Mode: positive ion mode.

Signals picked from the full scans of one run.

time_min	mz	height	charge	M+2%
16.92	531.399	1.4e1	-	-
16.92	575.429	1.4e1	-	-
16.93	182.192	3.0e1	-	-
16.93	700.647	1.1e1	-	-
16.93	532.489	1.0e1	-	-
16.93	619.445	1.0e1	-	-
16.94	608.622	2.9e1	-	-
16.94	636.651	2.4e1	-	-
16.94	628.584	2.4e1	-	-
16.94	607.592	2.4e1	-	-
16.94	540.554	1.8e1	-	-
16.94	535.509	1.0e1	-	-
16.94	139.991	8.1e0	-	-
16.95	574.540	2.4e1	-	-
16.95	658.629	1.4e1	-	-
16.95	158.967	1.3e1	-	-
16.95	580.583	3.0e1	-	-
16.95	624.640	2.2e1	-	-
16.96	590.559	3.1e1	-	-
16.96	610.622	2.1e1	-	-
16.96	621.619	1.5e1	-	-
16.97	273.170	3.4e1	-	-
16.97	102.087	2.2e1	-	-
16.97	512.512	1.5e1	-	-
16.98	648.634	2.8e1	-	-
16.98	533.480	9.1e0	-	-
16.98	927.230	8.1e0	-	-
16.98	199.189	4.1e0	-	-
16.99	146.983	3.1e1	-	-
16.99	303.310	2.5e1	-	-
16.99	625.516	1.7e1	-	-
16.99	173.133	1.2e1	-	-
16.99	495.376	1.0e1	-	-
16.99	105.955	7.1e0	-	-
17.00	175.152	2.9e1	-	-
17.00	267.182	2.7e1	-	-
17.00	282.283	1.6e1	-	-
17.00	680.712	1.4e1	-	-
17.01	582.595	3.5e1	-	-
17.01	149.022	1.3e1	-	-
